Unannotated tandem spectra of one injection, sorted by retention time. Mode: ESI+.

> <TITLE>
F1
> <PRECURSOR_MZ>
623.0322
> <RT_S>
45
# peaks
287.948 = 3.9 / 289.944 = 4.3 /
331.954 = 9.8 / 333.950 = 3.8 /
351.960 = 6.8 / 373.965 = 4.0 /
393.971 = 17.8 / 413.976 = 11.3 /
415.974 = 10.9 / 455.987 = 14.7 /
457.984 = 5.6 / 475.994 = 18.3 /
477.990 = 32.2 / 478.985 = 3.9 /
540.006 = 82.2 / 541.008 = 10.2 /
558.017 = 29.3 / 623.031 = 100.0

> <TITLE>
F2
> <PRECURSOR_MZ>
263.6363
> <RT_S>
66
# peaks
84.046 = 28.1 / 86.098 = 13.1 /
102.057 = 3.8 / 110.072 = 100.0 /
111.075 = 8.8 / 141.066 = 3.3 /
143.119 = 12.1 / 156.080 = 3.8 /
166.062 = 5.7 / 178.134 = 3.1 /
181.108 = 3.6 / 209.105 = 7.9 /
223.156 = 3.2 / 227.116 = 39.3 /
228.118 = 4.6 / 234.127 = 4.6 /
245.140 = 3.8 / 251.148 = 4.1

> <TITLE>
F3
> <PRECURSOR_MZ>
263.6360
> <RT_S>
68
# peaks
84.045 = 24.5 / 86.099 = 6.0 /
102.056 = 4.1 / 110.072 = 100.0 /
111.075 = 5.1 / 141.069 = 3.5 /
143.120 = 9.9 / 147.114 = 4.4 /
156.078 = 4.7 / 166.064 = 7.7 /
181.108 = 5.0 / 209.106 = 9.8 /
227.114 = 34.4 / 228.123 = 5.6 /
235.156 = 3.1 / 244.166 = 6.6 /
251.153 = 5.3 / 261.131 = 3.9

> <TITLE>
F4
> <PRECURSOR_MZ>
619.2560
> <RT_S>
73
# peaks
245.079 = 3.8 / 269.938 = 4.0 /
289.945 = 5.9 / 331.953 = 9.1 /
351.960 = 7.2 / 353.955 = 4.1 /
373.968 = 3.7 / 393.970 = 18.4 /
395.965 = 3.7 / 413.978 = 10.3 /
415.972 = 13.2 / 455.988 = 18.4 /
457.985 = 4.2 / 475.994 = 22.5 /
477.990 = 40.1 / 540.005 = 100.0 /
541.008 = 8.6 / 558.017 = 32.2

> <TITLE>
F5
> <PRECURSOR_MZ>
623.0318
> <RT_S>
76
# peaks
269.938 = 3.7 / 289.944 = 4.9 /
331.955 = 9.1 / 351.960 = 5.1 /
353.955 = 3.8 / 393.971 = 19.8 /
413.977 = 12.1 / 415.973 = 11.0 /
455.987 = 16.4 / 457.984 = 6.3 /
475.995 = 16.7 / 477.989 = 30.4 /
478.988 = 4.1 / 540.006 = 82.6 /
541.010 = 10.4 / 558.017 = 29.1 /
559.022 = 3.8 / 623.032 = 100.0

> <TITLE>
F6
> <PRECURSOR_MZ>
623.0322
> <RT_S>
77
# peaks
289.943 = 6.2 / 291.939 = 3.8 /
329.960 = 3.5 / 331.953 = 8.4 /
351.961 = 6.9 / 353.957 = 3.9 /
393.971 = 17.1 / 413.978 = 10.8 /
415.972 = 11.1 / 455.988 = 17.3 /
457.985 = 5.2 / 475.994 = 22.8 /
477.990 = 33.8 / 478.986 = 4.3 /
540.006 = 88.6 / 541.008 = 10.7 /
558.015 = 29.3 / 623.032 = 100.0

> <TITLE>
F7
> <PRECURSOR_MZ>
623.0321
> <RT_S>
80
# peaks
289.945 = 3.8 / 331.954 = 9.1 /
351.961 = 5.6 / 393.971 = 18.3 /
413.977 = 11.1 / 415.972 = 11.5 /
455.988 = 16.3 / 457.983 = 4.4 /
475.993 = 19.2 / 477.991 = 33.5 /
478.986 = 4.0 / 540.006 = 85.9 /
541.010 = 10.6 / 558.016 = 30.4 /
559.019 = 3.6 / 623.032 = 100.0

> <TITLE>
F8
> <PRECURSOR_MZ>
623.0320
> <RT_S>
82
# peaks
289.945 = 5.1 / 290.929 = 3.9 /
329.961 = 4.2 / 331.954 = 8.9 /
333.952 = 4.2 / 351.962 = 7.5 /
353.956 = 4.3 / 393.970 = 18.1 /
395.968 = 4.4 / 413.977 = 11.3 /
415.972 = 12.4 / 455.989 = 16.2 /
475.994 = 19.3 / 477.990 = 31.6 /
540.006 = 86.8 / 541.010 = 10.0 /
558.016 = 30.5 / 623.032 = 100.0

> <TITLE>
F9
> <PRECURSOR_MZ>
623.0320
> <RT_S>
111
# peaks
287.948 = 3.8 / 289.943 = 6.4 /
331.955 = 8.9 / 351.961 = 7.9 /
373.964 = 3.6 / 393.971 = 17.0 /
413.977 = 12.7 / 415.973 = 12.4 /
455.987 = 14.1 / 457.983 = 4.6 /
475.993 = 17.4 / 477.989 = 31.1 /
540.006 = 84.2 / 541.008 = 9.0 /
558.016 = 29.8 / 623.032 = 100.0

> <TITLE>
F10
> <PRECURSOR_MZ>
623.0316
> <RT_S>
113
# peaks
125.992 = 3.8 / 289.943 = 6.2 /
331.955 = 8.0 / 351.961 = 7.8 /
353.956 = 4.6 / 393.971 = 18.4 /
413.978 = 12.0 / 415.973 = 14.9 /
455.988 = 15.8 / 457.983 = 5.6 /
475.993 = 19.5 / 477.990 = 33.3 /
478.990 = 5.4 / 540.007 = 83.6 /
541.010 = 10.0 / 558.016 = 30.6 /
559.022 = 4.1 / 623.032 = 100.0

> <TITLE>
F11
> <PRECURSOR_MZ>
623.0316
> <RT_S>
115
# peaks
289.943 = 6.2 / 291.940 = 3.5 /
331.954 = 8.8 / 351.960 = 7.6 /
353.957 = 3.8 / 373.965 = 3.7 /
393.971 = 16.9 / 413.978 = 11.5 /
415.972 = 14.5 / 455.987 = 17.3 /
457.983 = 4.1 / 475.992 = 18.1 /
477.989 = 31.4 / 478.989 = 4.0 /
540.006 = 83.3 / 541.008 = 10.4 /
558.017 = 27.4 / 623.032 = 100.0

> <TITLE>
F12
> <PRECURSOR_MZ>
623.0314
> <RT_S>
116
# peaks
289.943 = 4.7 / 290.928 = 3.8 /
291.939 = 4.1 / 331.953 = 9.8 /
351.960 = 6.6 / 353.960 = 4.4 /
393.970 = 16.3 / 413.978 = 12.4 /
415.974 = 10.2 / 455.988 = 14.9 /
457.983 = 4.3 / 475.992 = 16.6 /
477.989 = 28.6 / 540.006 = 83.0 /
541.010 = 9.6 / 558.015 = 28.9 /
559.018 = 4.0 / 623.032 = 100.0

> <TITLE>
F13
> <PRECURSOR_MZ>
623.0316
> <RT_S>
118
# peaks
287.948 = 4.2 / 289.944 = 5.7 /
331.955 = 8.2 / 351.961 = 9.0 /
353.957 = 3.7 / 393.971 = 14.3 /
413.977 = 10.2 / 415.973 = 10.3 /
455.987 = 15.9 / 457.985 = 6.3 /
475.995 = 17.7 / 477.990 = 27.5 /
478.990 = 3.9 / 540.006 = 83.1 /
541.009 = 8.3 / 558.016 = 26.3 /
623.033 = 100.0

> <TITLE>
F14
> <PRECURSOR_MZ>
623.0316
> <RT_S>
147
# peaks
289.946 = 6.0 / 291.938 = 3.7 /
329.958 = 3.6 / 331.953 = 9.4 /
351.960 = 7.0 / 353.956 = 4.2 /
393.971 = 16.4 / 395.966 = 3.7 /
413.977 = 11.4 / 415.973 = 11.7 /
455.988 = 14.7 / 457.983 = 4.8 /
475.994 = 18.0 / 477.989 = 32.2 /
540.006 = 82.7 / 541.008 = 9.6 /
558.016 = 25.8 / 623.032 = 100.0

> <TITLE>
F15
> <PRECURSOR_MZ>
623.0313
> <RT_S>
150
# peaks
289.946 = 4.4 / 331.955 = 7.3 /
333.947 = 3.4 / 351.961 = 5.0 /
353.953 = 3.6 / 393.971 = 18.8 /
413.976 = 10.7 / 415.974 = 11.3 /
455.989 = 13.9 / 457.984 = 5.2 /
475.994 = 15.2 / 477.989 = 30.1 /
478.988 = 4.0 / 540.005 = 77.9 /
541.006 = 10.4 / 558.016 = 27.4 /
623.032 = 100.0

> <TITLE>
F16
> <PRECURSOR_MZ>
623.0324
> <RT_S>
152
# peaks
287.947 = 3.9 / 289.944 = 6.7 /
291.939 = 3.5 / 331.954 = 8.3 /
351.960 = 7.3 / 393.972 = 17.4 /
395.968 = 3.7 / 413.977 = 10.2 /
415.972 = 12.2 / 455.986 = 15.2 /
457.984 = 5.0 / 475.993 = 16.7 /
477.990 = 28.6 / 540.006 = 75.9 /
541.009 = 9.5 / 558.017 = 28.1 /
623.032 = 100.0

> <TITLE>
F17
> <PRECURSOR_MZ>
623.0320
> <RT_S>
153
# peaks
289.944 = 5.3 / 331.953 = 7.6 /
351.960 = 6.6 / 373.963 = 3.6 /
393.971 = 16.8 / 413.976 = 11.1 /
415.973 = 11.3 / 455.988 = 14.9 /
457.986 = 5.5 / 475.994 = 18.4 /
477.989 = 30.3 / 478.991 = 3.7 /
540.006 = 81.0 / 541.007 = 8.6 /
558.016 = 28.7 / 623.031 = 100.0

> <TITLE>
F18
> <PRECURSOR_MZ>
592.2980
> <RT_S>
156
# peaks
70.066 = 9.2 / 86.097 = 5.7 /
110.072 = 5.8 / 217.120 = 47.0 /
229.159 = 5.3 / 230.113 = 6.6 /
235.123 = 14.0 / 252.140 = 6.7 /
266.127 = 8.1 / 280.105 = 6.6 /
314.171 = 100.0 / 315.174 = 12.8 /
337.225 = 10.5 / 363.179 = 6.9 /
365.223 = 9.4 / 472.197 = 6.4 /
489.224 = 6.3 / 573.312 = 7.4

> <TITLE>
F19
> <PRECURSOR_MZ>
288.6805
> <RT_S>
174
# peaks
70.067 = 14.1 / 83.062 = 2.6 /
86.098 = 9.8 / 95.062 = 2.3 /
110.072 = 100.0 / 111.074 = 5.4 /
116.072 = 34.8 / 138.067 = 4.0 /
178.135 = 38.1 / 179.140 = 3.7 /
183.149 = 2.6 / 206.129 = 5.4 /
223.156 = 58.6 / 224.160 = 7.9 /
234.124 = 2.3 / 251.151 = 33.4 /
252.156 = 4.9

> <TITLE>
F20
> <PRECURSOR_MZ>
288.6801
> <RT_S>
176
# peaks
70.067 = 15.6 / 86.098 = 9.9 /
92.050 = 4.0 / 95.061 = 2.6 /
108.045 = 5.0 / 110.072 = 100.0 /
111.077 = 5.9 / 116.072 = 41.0 /
138.067 = 5.0 / 156.012 = 10.2 /
158.008 = 4.2 / 178.135 = 35.7 /
179.136 = 4.1 / 206.129 = 4.6 /
223.156 = 62.1 / 224.158 = 8.1 /
251.153 = 28.6 / 252.158 = 4.1

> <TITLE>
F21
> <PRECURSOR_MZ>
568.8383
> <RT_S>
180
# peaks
70.067 = 6.5 / 86.097 = 2.8 /
129.103 = 5.6 / 133.061 = 5.6 /
198.126 = 3.2 / 213.088 = 13.9 /
226.119 = 19.2 / 228.173 = 2.1 /
230.114 = 100.0 / 231.117 = 10.9 /
243.136 = 2.5 / 329.181 = 3.4 /
339.203 = 11.8 / 340.204 = 2.6 /
468.245 = 21.0 / 469.246 = 5.1 /
553.335 = 3.7 / 567.315 = 2.5

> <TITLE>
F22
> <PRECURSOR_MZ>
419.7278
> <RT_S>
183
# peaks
70.067 = 25.8 / 120.083 = 6.6 /
127.087 = 7.7 / 133.062 = 18.6 /
155.082 = 58.1 / 156.088 = 7.5 /
183.150 = 46.3 / 213.088 = 21.4 /
217.134 = 39.2 / 230.114 = 100.0 /
231.117 = 10.4 / 240.173 = 18.8 /
245.130 = 25.8 / 252.135 = 27.4 /
337.225 = 42.1 / 338.227 = 12.4 /
365.219 = 21.7 / 399.204 = 22.7

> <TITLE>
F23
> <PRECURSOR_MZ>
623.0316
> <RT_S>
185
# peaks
289.943 = 4.0 / 331.954 = 7.1 /
351.960 = 5.8 / 353.957 = 3.3 /
393.971 = 13.8 / 413.976 = 8.9 /
415.973 = 9.2 / 455.987 = 12.9 /
457.986 = 4.6 / 475.993 = 15.8 /
477.990 = 29.6 / 540.006 = 76.3 /
541.007 = 8.0 / 558.018 = 23.2 /
623.031 = 100.0

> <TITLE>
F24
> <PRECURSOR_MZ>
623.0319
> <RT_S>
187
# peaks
217.134 = 4.1 / 229.155 = 14.2 /
286.176 = 6.0 / 289.945 = 4.2 /
331.955 = 8.0 / 351.961 = 5.5 /
383.229 = 14.0 / 393.970 = 14.4 /
413.977 = 9.3 / 415.974 = 9.3 /
455.987 = 14.1 / 457.981 = 4.7 /
475.994 = 19.2 / 477.989 = 30.2 /
540.005 = 83.6 / 541.010 = 8.8 /
558.016 = 24.4 / 623.032 = 100.0

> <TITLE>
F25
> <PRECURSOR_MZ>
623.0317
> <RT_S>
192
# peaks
229.156 = 6.4 / 286.177 = 3.6 /
289.942 = 6.2 / 331.955 = 8.4 /
351.962 = 6.1 / 353.959 = 3.7 /
383.229 = 4.4 / 393.968 = 15.1 /
413.977 = 9.8 / 415.973 = 9.8 /
455.988 = 15.0 / 457.983 = 4.5 /
475.994 = 17.3 / 477.990 = 27.7 /
540.006 = 80.2 / 541.009 = 9.3 /
558.016 = 24.9 / 623.033 = 100.0

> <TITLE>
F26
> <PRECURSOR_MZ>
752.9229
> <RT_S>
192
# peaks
215.140 = 100.0 / 216.144 = 12.2 /
226.119 = 19.1 / 229.155 = 14.6 /
230.113 = 10.2 / 316.186 = 16.3 /
340.161 = 41.1 / 344.182 = 28.8 /
425.250 = 14.0 / 453.246 = 37.5 /
454.248 = 13.3 / 540.276 = 11.9 /
588.301 = 11.4 / 635.352 = 22.1 /
636.344 = 14.3 / 638.349 = 29.8 /
653.363 = 47.3 / 654.365 = 18.8

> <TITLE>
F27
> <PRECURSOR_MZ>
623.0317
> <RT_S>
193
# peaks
229.155 = 6.5 / 289.946 = 4.1 /
331.955 = 9.4 / 349.965 = 3.6 /
351.961 = 6.6 / 383.230 = 5.5 /
393.970 = 13.9 / 413.978 = 10.1 /
415.971 = 11.6 / 455.989 = 12.6 /
457.984 = 4.9 / 475.995 = 19.2 /
477.988 = 25.8 / 540.006 = 79.4 /
541.011 = 8.9 / 558.016 = 27.7 /
623.032 = 100.0

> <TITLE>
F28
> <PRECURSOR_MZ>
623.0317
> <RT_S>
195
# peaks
269.938 = 4.0 / 289.943 = 4.4 /
331.955 = 7.4 / 351.961 = 4.3 /
393.972 = 14.7 / 413.977 = 11.8 /
415.974 = 9.0 / 455.987 = 13.9 /
457.985 = 4.8 / 475.994 = 15.8 /
477.990 = 31.3 / 540.006 = 79.5 /
541.007 = 9.5 / 558.016 = 26.9 /
623.032 = 100.0

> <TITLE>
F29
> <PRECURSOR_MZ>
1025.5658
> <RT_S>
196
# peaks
245.115 = 6.0 / 342.181 = 9.2 /
355.162 = 3.7 / 373.173 = 5.7 /
455.265 = 11.4 / 472.294 = 3.7 /
583.323 = 32.9 / 584.326 = 12.3 /
653.402 = 9.3 / 654.402 = 3.9 /
682.391 = 4.9 / 781.460 = 37.9 /
782.463 = 17.2 / 783.466 = 4.7 /
827.430 = 100.0 / 828.433 = 46.1 /
829.437 = 12.4 / 1025.566 = 44.7

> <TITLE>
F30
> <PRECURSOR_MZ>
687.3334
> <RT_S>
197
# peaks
70.067 = 5.4 / 183.151 = 8.0 /
195.077 = 8.4 / 212.103 = 10.0 /
217.083 = 18.7 / 229.156 = 100.0 /
230.161 = 8.5 / 244.130 = 4.3 /
245.114 = 4.9 / 288.118 = 9.9 /
309.143 = 4.6 / 399.198 = 4.9 /
440.252 = 17.4 / 441.256 = 4.4 /
470.207 = 5.7 / 534.221 = 14.4 /
535.224 = 5.3 / 647.306 = 12.0

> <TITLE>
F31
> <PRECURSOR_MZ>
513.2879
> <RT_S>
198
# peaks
70.066 = 12.4 / 72.083 = 8.2 /
120.082 = 14.5 / 171.150 = 28.3 /
195.114 = 9.5 / 199.145 = 11.0 /
209.093 = 4.9 / 217.135 = 13.0 /
245.115 = 100.0 / 246.119 = 12.3 /
342.182 = 27.0 / 343.185 = 6.0 /
358.213 = 9.1 / 427.272 = 13.2 /
455.267 = 30.1 / 456.269 = 9.2 /
472.292 = 14.9 / 486.269 = 6.2

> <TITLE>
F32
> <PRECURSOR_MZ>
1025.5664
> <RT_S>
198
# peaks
245.113 = 7.6 / 342.184 = 8.7 /
355.162 = 5.3 / 373.173 = 5.2 /
455.265 = 14.4 / 555.330 = 5.1 /
583.324 = 35.2 / 584.329 = 10.5 /
653.405 = 9.1 / 654.401 = 5.3 /
682.391 = 6.8 / 781.460 = 40.3 /
782.462 = 18.1 / 783.465 = 4.8 /
827.430 = 100.0 / 828.432 = 49.8 /
829.437 = 12.1 / 1025.565 = 42.3

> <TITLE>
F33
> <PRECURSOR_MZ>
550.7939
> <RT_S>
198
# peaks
70.067 = 12.2 / 133.065 = 5.4 /
136.077 = 17.6 / 155.083 = 15.1 /
183.150 = 15.1 / 213.088 = 13.9 /
215.138 = 5.6 / 217.133 = 12.3 /
230.115 = 100.0 / 231.115 = 8.0 /
235.146 = 15.8 / 240.169 = 7.5 /
245.129 = 10.4 / 252.134 = 9.8 /
263.144 = 7.5 / 337.225 = 27.1 /
365.218 = 19.7 / 399.200 = 6.7

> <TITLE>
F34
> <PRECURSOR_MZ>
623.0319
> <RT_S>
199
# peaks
289.943 = 6.0 / 331.953 = 9.5 /
333.949 = 4.3 / 351.960 = 8.6 /
373.963 = 4.0 / 393.971 = 18.1 /
413.977 = 10.2 / 415.972 = 10.9 /
455.988 = 14.9 / 457.982 = 5.0 /
475.993 = 18.1 / 477.990 = 32.9 /
478.993 = 4.4 / 540.006 = 91.2 /
541.010 = 9.7 / 558.016 = 28.9 /
559.020 = 5.0 / 623.032 = 100.0

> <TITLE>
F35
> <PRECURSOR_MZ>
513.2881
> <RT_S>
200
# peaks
72.083 = 9.9 / 101.073 = 7.0 /
120.084 = 9.9 / 171.150 = 31.2 /
181.095 = 6.5 / 199.147 = 6.8 /
214.141 = 7.6 / 217.134 = 25.9 /
227.102 = 9.2 / 245.114 = 100.0 /
246.121 = 17.4 / 342.180 = 27.1 /
358.209 = 7.5 / 427.273 = 12.1 /
455.267 = 30.7 / 456.276 = 12.3 /
472.291 = 15.0 / 486.268 = 8.7

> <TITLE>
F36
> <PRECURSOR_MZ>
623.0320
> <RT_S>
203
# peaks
289.943 = 6.4 / 291.938 = 4.4 /
331.954 = 9.8 / 351.961 = 8.0 /
353.956 = 4.4 / 393.972 = 18.9 /
413.978 = 11.7 / 415.971 = 11.3 /
455.988 = 16.6 / 457.987 = 5.4 /
475.992 = 19.3 / 477.989 = 34.2 /
478.990 = 4.0 / 540.005 = 88.6 /
541.008 = 8.3 / 558.016 = 28.1 /
559.018 = 4.2 / 623.032 = 100.0

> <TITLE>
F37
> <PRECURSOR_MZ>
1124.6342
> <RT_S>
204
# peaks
342.181 = 9.1 / 344.183 = 10.9 /
454.232 = 4.9 / 455.266 = 12.0 /
472.241 = 9.4 / 472.292 = 5.0 /
583.323 = 38.8 / 584.327 = 14.9 /
585.333 = 5.3 / 653.404 = 8.7 /
682.393 = 6.8 / 781.461 = 50.0 /
782.463 = 23.9 / 783.466 = 6.7 /
926.498 = 100.0 / 927.501 = 53.5 /
928.505 = 14.5 / 1124.634 = 57.3

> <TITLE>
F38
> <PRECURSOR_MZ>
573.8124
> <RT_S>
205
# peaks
70.068 = 17.6 / 72.083 = 10.6 /
171.150 = 45.9 / 199.110 = 8.5 /
199.145 = 26.3 / 217.134 = 10.1 /
227.106 = 5.9 / 229.155 = 6.0 /
245.129 = 7.7 / 344.186 = 10.6 /
425.210 = 15.5 / 426.220 = 34.2 /
426.718 = 15.6 / 474.745 = 100.0 /
475.245 = 69.8 / 475.750 = 18.1 /
476.246 = 8.6 / 555.334 = 6.2

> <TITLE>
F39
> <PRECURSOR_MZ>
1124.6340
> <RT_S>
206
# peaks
342.183 = 10.6 / 344.182 = 11.5 /
455.267 = 14.4 / 472.240 = 13.1 /
472.293 = 5.0 / 555.333 = 6.0 /
583.324 = 53.1 / 584.328 = 15.3 /
585.322 = 5.2 / 653.405 = 10.4 /
781.461 = 50.5 / 782.460 = 24.1 /
783.464 = 6.3 / 827.434 = 5.1 /
926.498 = 100.0 / 927.499 = 54.5 /
928.505 = 17.2 / 1124.635 = 52.0

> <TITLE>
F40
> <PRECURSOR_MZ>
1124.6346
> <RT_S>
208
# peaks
244.127 = 5.6 / 342.182 = 7.9 /
344.183 = 19.1 / 455.268 = 7.1 /
472.242 = 12.9 / 472.297 = 9.3 /
583.322 = 38.8 / 584.324 = 11.0 /
585.334 = 6.4 / 653.400 = 7.6 /
781.460 = 51.2 / 782.458 = 23.0 /
783.469 = 7.7 / 829.443 = 5.1 /
926.497 = 100.0 / 927.504 = 55.7 /
928.509 = 20.9 / 1124.632 = 56.2

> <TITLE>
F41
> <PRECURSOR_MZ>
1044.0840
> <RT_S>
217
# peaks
228.136 = 5.6 / 245.114 = 100.0 /
246.116 = 10.0 / 342.185 = 8.6 /
355.167 = 3.8 / 373.170 = 11.2 /
455.266 = 5.2 / 472.297 = 3.8 /
583.324 = 28.0 / 584.325 = 11.7 /
638.354 = 8.2 / 682.385 = 4.0 /
827.429 = 37.3 / 828.432 = 20.4 /
829.438 = 4.4 / 933.551 = 4.4 /
1032.604 = 7.0 / 1033.613 = 3.8

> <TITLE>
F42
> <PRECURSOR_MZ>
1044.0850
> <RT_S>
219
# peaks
148.064 = 8.5 / 245.114 = 100.0 /
246.114 = 13.9 / 373.168 = 6.0 /
455.262 = 9.8 / 472.296 = 9.5 /
583.325 = 25.0 / 584.331 = 8.3 /
682.392 = 4.9 / 827.433 = 42.3 /
828.425 = 27.4 / 829.431 = 7.6 /
865.477 = 7.8 / 926.510 = 6.0

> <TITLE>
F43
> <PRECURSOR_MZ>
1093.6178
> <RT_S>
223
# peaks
227.102 = 24.1 / 342.186 = 4.6 /
344.183 = 100.0 / 345.186 = 24.4 /
454.235 = 9.5 / 472.240 = 11.7 /
583.319 = 17.1 / 584.330 = 10.5 /
585.359 = 4.3 / 636.365 = 6.8 /
866.464 = 5.0 / 926.499 = 33.3 /
927.504 = 34.8 / 928.511 = 7.0 /
933.569 = 5.4 / 1032.596 = 6.9

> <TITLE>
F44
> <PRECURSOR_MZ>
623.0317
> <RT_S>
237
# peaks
287.950 = 3.7 / 289.944 = 4.5 /
291.939 = 3.7 / 331.954 = 7.7 /
351.961 = 6.0 / 393.970 = 15.6 /
413.978 = 10.2 / 415.974 = 11.8 /
455.988 = 16.7 / 457.984 = 5.3 /
475.994 = 17.2 / 477.991 = 29.7 /
540.006 = 76.9 / 541.006 = 9.2 /
558.017 = 28.5 / 623.032 = 100.0

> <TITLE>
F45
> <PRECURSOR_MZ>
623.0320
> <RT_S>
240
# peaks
289.944 = 6.3 / 290.926 = 3.6 /
331.955 = 8.8 / 351.960 = 7.6 /
353.957 = 4.3 / 393.972 = 21.0 /
395.966 = 3.9 / 413.977 = 11.1 /
415.973 = 12.2 / 455.987 = 15.3 /
457.983 = 6.0 / 475.995 = 17.2 /
477.989 = 36.1 / 478.991 = 4.3 /
540.007 = 81.4 / 541.011 = 10.2 /
558.016 = 30.2 / 623.031 = 100.0

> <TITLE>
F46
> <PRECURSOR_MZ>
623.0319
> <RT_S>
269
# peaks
289.942 = 5.2 / 331.954 = 8.6 /
351.961 = 6.9 / 393.972 = 16.1 /
395.964 = 4.6 / 413.976 = 11.2 /
415.975 = 10.2 / 455.988 = 14.7 /
457.983 = 4.8 / 475.994 = 20.6 /
477.989 = 33.1 / 478.990 = 4.3 /
540.006 = 90.9 / 541.009 = 9.1 /
558.017 = 31.4 / 559.019 = 3.9 /
623.032 = 100.0

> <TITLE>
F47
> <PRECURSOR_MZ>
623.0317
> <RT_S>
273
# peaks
289.943 = 4.9 / 329.959 = 4.0 /
331.954 = 6.9 / 351.958 = 6.8 /
393.972 = 16.4 / 413.979 = 8.6 /
415.972 = 10.3 / 455.988 = 12.8 /
457.983 = 5.1 / 475.994 = 21.7 /
477.990 = 29.5 / 478.990 = 4.8 /
540.006 = 82.0 / 541.008 = 7.9 /
558.017 = 27.8 / 623.032 = 100.0

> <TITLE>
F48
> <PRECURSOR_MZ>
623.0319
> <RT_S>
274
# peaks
289.943 = 4.9 / 331.955 = 8.0 /
351.960 = 7.6 / 353.956 = 3.3 /
393.969 = 14.5 / 413.977 = 10.0 /
415.972 = 10.7 / 455.988 = 13.6 /
457.983 = 5.1 / 475.992 = 14.3 /
477.988 = 32.5 / 478.991 = 3.9 /
540.007 = 74.0 / 541.009 = 7.2 /
558.018 = 23.5 / 559.017 = 3.4 /
623.031 = 100.0

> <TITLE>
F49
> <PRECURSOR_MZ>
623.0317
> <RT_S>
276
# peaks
289.944 = 5.4 / 331.955 = 10.9 /
351.960 = 7.9 / 353.956 = 4.2 /
373.964 = 4.0 / 393.971 = 20.4 /
413.977 = 12.5 / 415.973 = 14.9 /
455.987 = 19.0 / 457.982 = 6.5 /
475.993 = 21.4 / 477.989 = 34.9 /
478.990 = 4.4 / 540.006 = 85.0 /
541.007 = 9.1 / 558.017 = 32.6 /
559.022 = 4.0 / 623.032 = 100.0

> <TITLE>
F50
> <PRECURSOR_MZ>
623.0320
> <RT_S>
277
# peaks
289.944 = 5.4 / 290.926 = 3.8 /
331.953 = 9.0 / 351.960 = 7.8 /
373.965 = 4.6 / 393.971 = 16.8 /
395.968 = 5.7 / 413.978 = 12.6 /
415.972 = 10.0 / 455.987 = 16.0 /
457.981 = 4.7 / 475.993 = 19.8 /
477.990 = 38.5 / 540.006 = 90.2 /
541.010 = 11.6 / 558.016 = 31.1 /
559.017 = 4.2 / 623.032 = 100.0

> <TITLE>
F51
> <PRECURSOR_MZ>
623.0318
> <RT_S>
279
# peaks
287.948 = 4.1 / 289.942 = 5.7 /
331.953 = 9.4 / 351.961 = 7.4 /
353.957 = 4.5 / 393.971 = 17.5 /
413.976 = 9.6 / 415.972 = 10.8 /
455.988 = 15.2 / 457.982 = 5.4 /
475.992 = 19.7 / 477.989 = 34.0 /
478.986 = 4.4 / 540.006 = 79.7 /
541.009 = 10.8 / 558.016 = 31.2 /
623.031 = 100.0

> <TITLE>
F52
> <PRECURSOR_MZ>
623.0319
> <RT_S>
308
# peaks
289.944 = 3.8 / 291.939 = 3.9 /
331.953 = 8.9 / 351.961 = 6.1 /
353.956 = 3.8 / 393.971 = 17.2 /
413.977 = 14.5 / 415.973 = 11.5 /
455.987 = 15.5 / 457.985 = 3.8 /
475.994 = 18.3 / 477.989 = 32.9 /
478.990 = 4.9 / 540.006 = 81.6 /
541.008 = 9.4 / 558.015 = 28.6 /
623.032 = 100.0

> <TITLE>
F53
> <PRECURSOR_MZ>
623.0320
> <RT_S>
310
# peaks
269.937 = 3.7 / 287.948 = 3.9 /
289.944 = 6.0 / 291.940 = 4.3 /
331.954 = 11.1 / 351.960 = 7.2 /
352.946 = 3.9 / 393.970 = 16.6 /
413.977 = 11.6 / 415.972 = 12.7 /
455.987 = 15.3 / 457.983 = 5.2 /
475.994 = 19.3 / 477.989 = 30.0 /
540.005 = 84.6 / 541.010 = 9.6 /
558.017 = 22.7 / 623.032 = 100.0

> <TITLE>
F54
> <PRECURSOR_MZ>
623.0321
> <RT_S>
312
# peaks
287.948 = 5.2 / 289.944 = 7.3 /
291.939 = 5.1 / 331.955 = 10.2 /
351.962 = 7.3 / 373.963 = 3.8 /
393.971 = 20.2 / 413.977 = 13.0 /
415.972 = 12.7 / 455.988 = 15.1 /
457.984 = 4.9 / 475.993 = 19.7 /
477.990 = 32.6 / 478.988 = 3.8 /
540.006 = 92.5 / 541.005 = 9.6 /
558.016 = 31.6 / 623.032 = 100.0

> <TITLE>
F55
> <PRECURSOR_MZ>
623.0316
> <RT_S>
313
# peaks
287.947 = 4.3 / 289.945 = 5.3 /
290.928 = 3.7 / 331.954 = 8.8 /
351.962 = 6.5 / 353.958 = 4.2 /
393.970 = 19.1 / 413.976 = 11.4 /
415.972 = 11.9 / 455.987 = 16.7 /
457.984 = 6.0 / 475.994 = 19.6 /
477.990 = 36.4 / 540.006 = 80.3 /
541.009 = 10.6 / 558.015 = 27.4 /
559.016 = 3.5 / 623.032 = 100.0

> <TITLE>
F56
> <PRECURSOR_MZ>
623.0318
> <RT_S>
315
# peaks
287.946 = 4.7 / 289.943 = 6.4 /
309.953 = 3.9 / 331.953 = 8.0 /
351.961 = 6.7 / 353.957 = 3.5 /
373.966 = 3.8 / 393.972 = 14.3 /
413.978 = 11.1 / 415.973 = 11.6 /
455.988 = 19.8 / 457.983 = 5.8 /
475.992 = 18.5 / 477.989 = 29.7 /
540.006 = 81.2 / 541.009 = 8.5 /
558.016 = 31.2 / 623.032 = 100.0

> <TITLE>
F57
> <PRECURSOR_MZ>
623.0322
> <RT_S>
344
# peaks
269.937 = 4.5 / 289.944 = 5.8 /
311.949 = 3.7 / 331.955 = 11.1 /
351.960 = 7.5 / 353.957 = 5.4 /
393.971 = 18.0 / 413.976 = 11.4 /
415.972 = 7.6 / 455.989 = 15.3 /
457.986 = 5.8 / 475.994 = 21.5 /
477.989 = 31.0 / 478.989 = 4.2 /
540.006 = 77.9 / 541.010 = 9.0 /
558.016 = 29.8 / 623.032 = 100.0

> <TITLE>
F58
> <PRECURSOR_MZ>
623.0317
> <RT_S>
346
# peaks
289.944 = 5.1 / 331.955 = 10.9 /
351.961 = 7.5 / 353.958 = 3.8 /
373.966 = 3.8 / 393.971 = 18.5 /
413.977 = 11.9 / 415.973 = 13.2 /
455.988 = 16.5 / 457.981 = 3.7 /
475.993 = 17.8 / 477.990 = 32.6 /
478.994 = 3.7 / 540.006 = 85.0 /
541.010 = 10.6 / 558.016 = 30.1 /
623.033 = 100.0

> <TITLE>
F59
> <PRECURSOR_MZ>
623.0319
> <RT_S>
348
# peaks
289.943 = 4.4 / 331.954 = 9.5 /
333.951 = 4.5 / 351.962 = 6.4 /
353.954 = 3.8 / 393.972 = 14.9 /
413.977 = 8.6 / 415.972 = 10.7 /
455.987 = 14.3 / 457.983 = 4.8 /
475.993 = 16.9 / 477.991 = 31.3 /
540.006 = 81.3 / 541.009 = 11.5 /
558.016 = 27.3 / 619.441 = 3.9 /
620.445 = 7.3 / 623.032 = 100.0

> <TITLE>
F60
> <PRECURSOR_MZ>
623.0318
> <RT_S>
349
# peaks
289.944 = 5.5 / 331.956 = 9.0 /
351.959 = 6.5 / 353.959 = 4.7 /
393.972 = 18.2 / 413.977 = 13.8 /
415.974 = 12.9 / 455.987 = 16.4 /
457.981 = 6.9 / 475.993 = 16.7 /
477.990 = 34.0 / 540.006 = 84.0 /
541.008 = 13.5 / 558.016 = 30.7 /
619.438 = 9.1 / 620.443 = 18.8 /
621.448 = 5.8 / 623.031 = 100.0

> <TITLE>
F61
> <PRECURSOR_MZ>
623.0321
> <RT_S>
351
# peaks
289.944 = 4.8 / 291.940 = 3.6 /
329.960 = 3.8 / 331.955 = 9.4 /
351.960 = 4.8 / 353.954 = 4.8 /
393.971 = 16.0 / 413.977 = 13.1 /
415.971 = 9.8 / 455.989 = 17.5 /
457.986 = 5.3 / 475.993 = 17.4 /
477.989 = 34.5 / 478.991 = 4.0 /
540.006 = 82.6 / 541.008 = 10.2 /
558.015 = 26.0 / 623.032 = 100.0

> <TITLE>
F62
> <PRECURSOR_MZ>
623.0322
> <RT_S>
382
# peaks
269.937 = 3.3 / 287.947 = 3.8 /
289.946 = 5.5 / 331.953 = 9.1 /
351.960 = 8.5 / 373.970 = 3.5 /
393.972 = 15.6 / 413.977 = 11.2 /
415.972 = 10.0 / 455.986 = 15.9 /
457.980 = 4.3 / 475.995 = 20.1 /
477.990 = 30.5 / 478.991 = 4.1 /
540.006 = 75.2 / 541.009 = 10.6 /
558.017 = 26.7 / 623.033 = 100.0

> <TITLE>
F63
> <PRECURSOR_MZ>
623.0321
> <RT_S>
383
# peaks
287.948 = 3.7 / 289.943 = 5.8 /
329.955 = 3.8 / 331.954 = 8.1 /
351.961 = 5.4 / 393.970 = 19.5 /
395.966 = 4.5 / 413.977 = 11.3 /
415.972 = 11.0 / 455.989 = 18.1 /
457.983 = 5.5 / 475.995 = 22.0 /
477.989 = 32.0 / 540.006 = 83.7 /
541.008 = 9.7 / 558.018 = 29.4 /
559.018 = 4.0 / 623.032 = 100.0

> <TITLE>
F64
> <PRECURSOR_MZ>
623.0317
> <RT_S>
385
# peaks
269.939 = 3.6 / 287.948 = 4.1 /
289.944 = 6.3 / 331.955 = 9.1 /
351.962 = 5.5 / 373.964 = 4.0 /
393.973 = 17.5 / 413.977 = 12.6 /
415.974 = 11.2 / 455.988 = 17.4 /
457.984 = 3.9 / 475.994 = 17.5 /
477.989 = 27.0 / 540.006 = 77.9 /
541.011 = 10.0 / 558.017 = 25.9 /
623.032 = 100.0

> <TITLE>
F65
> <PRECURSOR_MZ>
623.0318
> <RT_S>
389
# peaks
289.943 = 5.1 / 331.955 = 9.9 /
351.961 = 5.6 / 353.955 = 3.8 /
373.965 = 3.6 / 393.970 = 14.4 /
395.967 = 3.9 / 413.975 = 10.8 /
415.973 = 9.8 / 455.989 = 15.7 /
457.984 = 4.7 / 475.994 = 18.3 /
477.990 = 34.3 / 478.988 = 3.7 /
540.006 = 84.1 / 541.009 = 9.3 /
558.016 = 27.6 / 623.032 = 100.0

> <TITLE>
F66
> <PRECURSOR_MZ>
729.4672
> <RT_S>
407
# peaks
83.087 = 3.1 / 95.088 = 4.1 /
97.103 = 5.0 / 135.116 = 2.4 /
184.073 = 24.0 / 195.005 = 100.0 /
196.009 = 3.9 / 322.309 = 2.9 /
535.473 = 19.9 / 536.472 = 9.7 /
557.458 = 9.6 / 561.490 = 5.3 /
587.540 = 8.6 / 588.537 = 3.3 /
589.520 = 8.2 / 591.536 = 28.4 /
592.531 = 6.0 / 729.475 = 17.7

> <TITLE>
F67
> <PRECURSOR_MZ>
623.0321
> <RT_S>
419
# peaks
125.993 = 4.3 / 287.949 = 5.0 /
289.943 = 4.2 / 331.954 = 9.5 /
351.959 = 6.1 / 393.970 = 18.9 /
413.976 = 12.4 / 415.973 = 11.0 /
455.987 = 16.5 / 457.984 = 4.5 /
475.993 = 19.3 / 477.989 = 32.8 /
478.990 = 4.3 / 540.006 = 82.8 /
541.007 = 10.1 / 558.016 = 29.2 /
559.019 = 4.5 / 623.032 = 100.0

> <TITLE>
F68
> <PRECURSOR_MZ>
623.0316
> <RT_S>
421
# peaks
289.944 = 5.1 / 291.940 = 5.2 /
329.960 = 4.6 / 331.954 = 10.3 /
351.961 = 9.0 / 353.956 = 5.5 /
393.970 = 20.5 / 413.978 = 12.2 /
415.973 = 11.8 / 455.989 = 18.4 /
457.984 = 5.3 / 475.995 = 21.8 /
477.988 = 32.8 / 478.989 = 4.3 /
540.006 = 91.8 / 541.008 = 10.6 /
558.016 = 30.4 / 623.031 = 100.0

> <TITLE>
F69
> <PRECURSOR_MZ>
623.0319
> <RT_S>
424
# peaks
269.938 = 4.0 / 289.943 = 4.3 /
290.924 = 3.7 / 331.955 = 8.3 /
351.960 = 5.4 / 353.955 = 4.4 /
373.965 = 3.9 / 393.971 = 16.2 /
413.978 = 11.9 / 415.971 = 13.0 /
455.987 = 16.9 / 457.984 = 5.3 /
475.994 = 18.6 / 477.988 = 32.0 /
540.008 = 84.7 / 541.009 = 10.1 /
558.015 = 29.8 / 623.032 = 100.0

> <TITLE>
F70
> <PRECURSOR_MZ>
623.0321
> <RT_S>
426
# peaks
269.938 = 3.8 / 289.944 = 3.8 /
331.956 = 9.7 / 333.951 = 4.4 /
351.960 = 6.3 / 353.957 = 4.2 /
393.970 = 19.2 / 413.979 = 11.2 /
415.972 = 11.0 / 455.987 = 15.3 /
457.984 = 4.6 / 475.993 = 18.3 /
476.997 = 3.8 / 477.990 = 31.9 /
540.006 = 79.2 / 541.007 = 10.2 /
558.016 = 27.9 / 623.032 = 100.0

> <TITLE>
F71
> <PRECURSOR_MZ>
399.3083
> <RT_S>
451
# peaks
399.241 = 8.3 / 399.309 = 100.0

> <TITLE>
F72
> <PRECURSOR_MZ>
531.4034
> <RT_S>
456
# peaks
85.102 = 21.4 / 105.001 = 100.0

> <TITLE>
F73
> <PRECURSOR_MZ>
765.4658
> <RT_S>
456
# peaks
195.003 = 4.3 / 198.976 = 43.4 /
216.988 = 7.3 / 313.274 = 5.0 /
487.249 = 3.9 / 535.469 = 14.1 /
536.473 = 4.5 / 765.465 = 100.0

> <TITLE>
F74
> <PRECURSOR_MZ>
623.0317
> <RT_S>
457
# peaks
269.937 = 4.0 / 287.949 = 5.1 /
289.941 = 5.5 / 331.952 = 10.8 /
351.960 = 6.9 / 353.957 = 3.9 /
393.971 = 15.5 / 413.974 = 14.0 /
415.974 = 12.2 / 455.986 = 21.3 /
457.983 = 3.6 / 475.992 = 14.7 /
477.990 = 24.4 / 540.007 = 82.6 /
541.012 = 8.4 / 558.016 = 31.5 /
559.017 = 3.9 / 623.031 = 100.0

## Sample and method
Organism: Akkermansia muciniphila
Acquired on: impact HD
Run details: extract: methanol-water (4:1)
Dataset: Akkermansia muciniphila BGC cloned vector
